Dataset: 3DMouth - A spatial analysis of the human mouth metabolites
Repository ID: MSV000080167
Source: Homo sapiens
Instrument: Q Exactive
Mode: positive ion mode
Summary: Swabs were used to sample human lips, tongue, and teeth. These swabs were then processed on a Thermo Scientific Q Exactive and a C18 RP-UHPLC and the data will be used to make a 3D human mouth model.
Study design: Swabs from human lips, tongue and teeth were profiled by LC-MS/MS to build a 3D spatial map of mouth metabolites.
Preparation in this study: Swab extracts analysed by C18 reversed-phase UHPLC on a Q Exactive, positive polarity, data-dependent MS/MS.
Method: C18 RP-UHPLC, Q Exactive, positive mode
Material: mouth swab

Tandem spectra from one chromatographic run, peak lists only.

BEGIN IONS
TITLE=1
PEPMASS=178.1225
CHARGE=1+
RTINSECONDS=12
178.1254 100
174.9876 15
172.9548 5
156.9774 2
155.9768 9
155.9632 1
141.9607 1
132.9595 2
132.1034 1
131.9757 2
128.9518 1
120.0543 4
119.0509 45
91.0558 14
88.0231 3
END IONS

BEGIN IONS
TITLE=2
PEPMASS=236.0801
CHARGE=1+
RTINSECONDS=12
236.0801 34
231.9335 13
219.9330 10
214.9265 9
214.0888 6
213.9223 100
203.9381 23
201.9257 25
193.1000 5
185.9304 6
183.9121 24
177.0563 3
173.0833 5
169.9327 12
163.0278 12
155.0723 21
111.0454 5
84.9609 3
END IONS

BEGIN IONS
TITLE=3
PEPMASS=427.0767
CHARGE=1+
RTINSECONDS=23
367.0541 6
348.0702 9
321.0487 25
307.0334 28
298.0526 5
297.0490 15
279.0383 42
261.0277 20
243.0174 27
219.0172 17
201.0069 20
182.9990 5
177.0070 8
161.0122 7
158.9963 10
143.0016 5
136.0617 100
98.9769 8
END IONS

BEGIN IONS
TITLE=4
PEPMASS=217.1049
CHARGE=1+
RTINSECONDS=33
217.1045 100
200.0429 6
199.0975 1
194.9459 2
174.0843 1
173.0807 12
172.9531 1
156.0738 2
155.0701 21
129.0546 4
127.0752 2
114.0915 1
111.0443 9
101.0601 3
89.0602 1
87.0445 1
85.0661 1
83.0496 3
END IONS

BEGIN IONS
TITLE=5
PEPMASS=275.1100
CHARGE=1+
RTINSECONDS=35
253.8818 68
231.0862 100
193.9399 44
156.0489 68
155.0718 64
111.0453 51
87.0454 63
86.0972 43
85.0293 49
84.9608 49
END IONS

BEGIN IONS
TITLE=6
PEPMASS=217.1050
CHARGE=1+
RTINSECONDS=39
217.1049 100
200.0428 7
199.0976 4
194.9433 12
174.0842 3
173.0807 37
172.9532 3
156.0734 6
155.0701 56
129.0547 10
127.0758 3
114.0918 3
111.0443 31
101.1158 3
101.0600 7
100.1136 3
89.0611 4
83.0497 9
END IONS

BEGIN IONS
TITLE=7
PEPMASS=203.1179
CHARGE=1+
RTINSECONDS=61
203.1207 100
199.9933 4
188.0704 62
163.9427 4
159.0915 15
147.0652 8
146.9629 3
146.0600 46
144.0826 7
129.0547 24
128.9517 3
118.0666 6
111.0443 32
101.0611 19
99.0451 3
85.0289 6
84.9602 7
83.0496 12
END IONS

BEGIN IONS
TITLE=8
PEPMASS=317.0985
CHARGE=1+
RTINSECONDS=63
294.8700 9
217.1297 29
217.1087 10
216.1225 100
176.0928 10
173.0831 9
159.0668 37
123.0934 10
109.9231 7
102.0927 42
100.0768 8
84.9609 6
END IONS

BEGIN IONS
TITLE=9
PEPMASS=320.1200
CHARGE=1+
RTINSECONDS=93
303.0979 37
261.1336 35
232.0728 100
214.0615 83
171.0663 21
87.0451 28
END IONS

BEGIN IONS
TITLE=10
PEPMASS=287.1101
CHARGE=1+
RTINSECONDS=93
287.1097 100
265.9021 5
264.8747 5
263.9094 19
237.9116 16
226.8970 6
158.1190 9
139.0877 5
123.0928 5
104.8764 4
100.0766 5
90.9774 10
84.9609 5
END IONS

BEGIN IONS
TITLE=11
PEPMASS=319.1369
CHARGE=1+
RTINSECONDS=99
319.1413 100
267.8859 2
261.1343 6
247.0499 2
203.0239 2
138.0700 1
87.9153 1
END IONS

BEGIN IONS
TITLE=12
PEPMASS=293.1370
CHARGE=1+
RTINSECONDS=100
293.1368 100
277.1602 4
271.9268 4
259.1124 4
202.1087 10
193.1397 4
129.8924 4
125.1082 7
102.0918 4
88.0770 5
87.0453 14
END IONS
